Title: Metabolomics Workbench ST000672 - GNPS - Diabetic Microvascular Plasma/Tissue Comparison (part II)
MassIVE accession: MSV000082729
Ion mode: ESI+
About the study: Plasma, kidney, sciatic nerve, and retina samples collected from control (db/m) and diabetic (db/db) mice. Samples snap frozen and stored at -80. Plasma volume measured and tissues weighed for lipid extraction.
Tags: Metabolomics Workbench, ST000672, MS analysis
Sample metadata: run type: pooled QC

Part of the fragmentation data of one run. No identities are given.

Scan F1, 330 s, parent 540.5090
59.0626=999
519.5261=531
264.2753=504
88.1108=320
523.5361=266
372.9790=225
149.0274=95
510.2803=88

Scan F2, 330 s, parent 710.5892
710.5842=999
264.2698=134
519.4933=127
651.4709=47
530.5352=45
518.5386=34
521.4545=31
532.5507=29
527.4672=27
184.0752=25
397.2333=20
548.5420=18
282.2857=16
320.2238=15
423.2576=14
595.4681=12
578.7443=12
569.5119=12
521.4333=12
519.4683=11
284.3010=11
530.5125=10

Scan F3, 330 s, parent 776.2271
776.2285=999
371.1013=391
355.0698=356
591.5270=343
429.0879=200
341.0198=187
445.1208=187
741.1947=168
281.0530=159
590.5201=123
503.1035=119
184.0715=108
267.0005=80
589.5157=71
223.0605=64
297.0828=49
593.4434=49
207.0358=43
389.1094=42
717.4130=36
519.1420=31
415.0261=29

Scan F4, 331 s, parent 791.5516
704.5229=999
606.5471=488
602.5233=271
711.5917=217
733.5557=208
184.0734=178
711.5521=128
733.5273=106
650.5350=77
676.6210=65
774.5300=65
602.4904=44
774.6579=42
605.5519=37
185.0748=36
601.5251=33

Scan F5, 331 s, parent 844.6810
844.6729=999
184.0726=125
659.6019=46
659.5777=20
786.5850=19
786.4943=17
712.5861=15
810.5759=14
730.6223=13
786.6084=10
659.6334=9
664.6234=9
827.5852=8
810.5486=8
841.9187=6
712.6413=6
710.5920=6
645.4731=6
548.5211=5

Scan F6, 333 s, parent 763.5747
705.5233=999
622.4891=763
578.5190=632
184.0745=198
704.5239=84
577.5203=74
185.0784=43
621.4894=33

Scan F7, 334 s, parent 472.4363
455.4053=999
437.3979=742
157.0857=126
129.0571=119
315.1785=112
472.4421=109
414.2736=102
88.1188=100
111.0458=99
101.0625=89
427.3009=78
414.2900=77
343.1732=70
181.1224=68
283.2822=64
455.4626=54
79.0582=34

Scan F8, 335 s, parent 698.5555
680.5402=999
698.5506=496
262.2528=392
518.4916=372
500.4745=106
572.4776=59
264.2672=39
536.5080=38
280.2622=38

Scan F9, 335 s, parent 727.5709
727.5665=999
184.0728=321
668.4254=143
544.4367=50
522.4583=34
709.5625=20
544.5181=20
146.9813=19
124.9985=16
521.4490=16
667.4392=15
720.5112=14
543.4237=14
668.4758=12
544.4130=11

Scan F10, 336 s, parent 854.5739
577.5169=999
854.5668=742
837.5474=153
184.0725=94

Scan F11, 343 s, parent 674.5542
512.4998=999
674.5518=909
494.4962=805
576.5016=172
284.2907=85
657.4380=84
228.2303=71
639.5162=60
489.2352=53
545.3082=52
657.4627=50
267.1270=44
266.2845=44
302.3046=42
672.3710=31
639.4284=30

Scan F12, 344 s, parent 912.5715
912.5685=999
727.5572=640
854.5634=325
652.5317=38
184.0745=33

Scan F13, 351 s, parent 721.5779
721.5696=999
184.0726=194
185.0774=21
580.4689=19
524.4691=17
186.0780=16
383.2262=15
606.5472=13
573.4848=9
314.1487=9
287.2514=9
285.2422=9
580.5090=7
601.5123=7
339.2846=7
340.3004=6

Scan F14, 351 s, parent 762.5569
577.5167=999
704.5747=430
621.4830=333
184.0724=216
621.5376=180
603.5333=43
185.0749=37
703.5731=36
339.2864=31

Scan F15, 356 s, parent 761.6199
703.5733=999
184.0739=820
185.0757=98
576.5026=60
604.5356=48
620.5282=43

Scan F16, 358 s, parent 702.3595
561.4852=999
684.5647=471
522.5143=137
184.0730=110
265.2715=77
264.2683=77
521.5098=57
504.5006=43
683.5621=37
339.2888=36
540.5292=31
266.2748=31

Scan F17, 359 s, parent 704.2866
184.0731=999
185.0762=247
686.5647=69
702.3228=46
125.0002=41

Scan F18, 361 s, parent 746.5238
746.5255=999
339.2899=410
385.2738=307
362.2460=142
605.4910=115
184.0740=86
310.2752=75
311.2595=44
561.5211=37
408.2510=31
728.5126=23
508.2827=19
549.4760=17
185.0778=17
264.2695=17
506.2895=13

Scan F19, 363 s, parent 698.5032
698.5030=999
681.4662=323
311.2571=216
388.2614=137
557.4922=124
119.0855=55
434.2614=30
547.4025=26
309.2426=22
339.2872=16
413.3245=15
307.2234=14
308.2250=12
290.2871=11
680.5122=11
360.2147=11
390.2750=10

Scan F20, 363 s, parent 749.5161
749.5204=999
184.0721=104
564.5413=93
521.3095=24
608.5160=21
185.0772=12
495.2928=11
747.1398=9
747.2177=7
469.2709=7
563.5294=6
387.2657=5

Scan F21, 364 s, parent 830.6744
830.6714=999
184.0734=809
647.4899=45
771.4730=41
812.6572=40
185.0807=32
827.9324=26
770.4896=25

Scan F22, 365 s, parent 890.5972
705.5785=999
890.5883=891
613.5543=861
873.5814=366
792.6608=42

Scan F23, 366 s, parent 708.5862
184.0736=999
185.0765=417
186.0778=205
706.2833=53
125.0000=42

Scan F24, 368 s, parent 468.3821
283.1741=999
451.3629=395
89.0613=154
239.1450=101
133.0850=101
177.1143=98
451.3901=56
451.4064=56
451.4531=56
450.3831=44
450.3352=44

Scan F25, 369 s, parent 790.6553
605.5463=999
732.5504=477
649.5162=98
184.0730=84

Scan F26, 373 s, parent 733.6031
184.0726=999
185.0751=415
731.2142=131
124.9998=101
86.0983=39

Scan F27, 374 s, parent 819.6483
732.5504=999
184.0724=125
634.5751=63
819.6589=38

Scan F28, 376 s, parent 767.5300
767.5341=999
626.5150=862
625.5101=141
624.5051=135

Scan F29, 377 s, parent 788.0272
603.5314=999
184.0730=93
783.5476=59
602.5147=34

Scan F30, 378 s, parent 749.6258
362.2763=999
361.2729=889
608.5093=887
388.2608=721
389.2639=613
184.0728=178
485.2830=115
731.5197=105
484.2818=74
607.5063=63
203.1783=53
747.1346=51
564.5428=41
269.2266=38
360.2590=36
386.2762=35
463.3010=33
359.2555=33
